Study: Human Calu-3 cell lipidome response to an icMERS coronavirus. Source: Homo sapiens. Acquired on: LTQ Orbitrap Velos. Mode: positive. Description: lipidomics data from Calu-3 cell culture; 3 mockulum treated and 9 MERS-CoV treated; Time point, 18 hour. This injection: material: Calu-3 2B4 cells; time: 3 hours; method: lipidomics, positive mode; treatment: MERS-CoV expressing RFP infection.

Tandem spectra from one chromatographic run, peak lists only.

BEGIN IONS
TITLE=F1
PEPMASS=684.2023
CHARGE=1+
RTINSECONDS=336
147.0653 84
149.0448 260
207.0324 81
221.0844 430
223.0637 62
225.0429 280
239.0946 147
266.9984 105
281.0510 178
285.0093 188
299.0614 154
341.0175 999
355.0699 717
359.0283 804
400.9846 185
418.9940 46
429.0883 393
475.0013 69
END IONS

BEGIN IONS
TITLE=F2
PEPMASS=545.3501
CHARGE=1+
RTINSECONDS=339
181.1018 311
197.1126 329
237.2840 325
328.8712 324
353.2674 369
373.3468 389
405.1624 586
415.3929 464
447.1522 515
460.2845 700
483.3456 321
485.3515 515
500.2210 364
511.3183 318
527.7010 999
528.3818 950
533.8315 746
536.8688 750
END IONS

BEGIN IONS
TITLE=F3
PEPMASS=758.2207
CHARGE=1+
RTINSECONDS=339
147.0652 173
149.0448 609
167.0549 54
207.0319 58
221.0844 372
225.0425 249
239.0954 176
281.0511 999
285.0094 108
299.0616 816
326.9659 112
341.0172 706
344.9755 157
355.0695 459
359.0284 540
415.0363 562
429.0877 164
475.0047 67
END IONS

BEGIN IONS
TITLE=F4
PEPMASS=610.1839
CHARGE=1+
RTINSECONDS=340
149.0447 139
221.0843 288
239.0950 98
266.9983 123
281.0511 195
285.0096 182
299.0618 118
355.0698 999
400.9842 153
415.0362 100
418.9967 43
END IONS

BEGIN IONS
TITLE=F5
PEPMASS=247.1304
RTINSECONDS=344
109.1138 128
121.0079 184
123.1113 89
124.0037 249
125.0613 97
135.1415 136
137.1302 126
149.1364 240
151.1212 92
177.0969 89
189.1542 183
190.8919 147
201.0504 252
203.1339 123
205.1790 201
219.1100 449
229.0959 999
230.1961 127
END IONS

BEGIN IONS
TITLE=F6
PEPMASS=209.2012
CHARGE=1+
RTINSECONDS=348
87.0426 46
109.0462 60
123.0974 599
127.1115 46
133.0124 56
135.0797 97
139.1436 72
149.0993 683
151.0363 170
152.9992 59
163.1527 191
165.0900 74
167.1188 132
168.1477 57
173.0987 85
191.1577 999
192.1611 84
193.0817 62
END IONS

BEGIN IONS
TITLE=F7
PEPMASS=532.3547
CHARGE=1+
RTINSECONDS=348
375.1721 999
431.2347 808
487.2972 331
532.3583 55
END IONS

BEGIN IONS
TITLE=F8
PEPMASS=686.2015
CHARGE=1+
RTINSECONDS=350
341.0823 58
343.0425 80
355.0017 85
356.1069 65
357.1478 158
429.0842 449
430.0757 366
431.0981 999
447.1798 45
END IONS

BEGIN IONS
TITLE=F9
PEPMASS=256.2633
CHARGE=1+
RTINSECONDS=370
99.0204 63
110.1091 96
140.1709 76
158.0801 92
172.0127 69
185.1484 141
194.1927 237
195.2033 87
197.1717 196
200.0840 68
209.2305 97
211.0324 135
215.1752 68
216.0286 77
220.2381 102
229.1981 105
238.2687 903
239.2044 999
END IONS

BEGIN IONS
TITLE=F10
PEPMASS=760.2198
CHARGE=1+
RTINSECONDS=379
184.1244 119
281.0780 702
282.0918 128
283.0020 338
299.1265 125
341.0713 117
343.0692 94
357.1395 103
417.1174 114
429.2078 283
430.2867 130
431.1330 441
503.1367 427
504.1339 235
505.2108 999
575.6765 133
606.5635 94
743.3844 123
END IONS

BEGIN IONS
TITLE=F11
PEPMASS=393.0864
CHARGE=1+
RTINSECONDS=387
151.0155 44
163.0155 115
175.0155 52
239.0466 56
292.2019 51
293.2050 144
337.0237 999
348.2281 87
393.0863 438
END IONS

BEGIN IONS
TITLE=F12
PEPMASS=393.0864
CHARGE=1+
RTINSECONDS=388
292.1714 229
293.1579 805
337.0075 999
338.1758 88
348.2415 223
375.3097 126
376.4622 47
END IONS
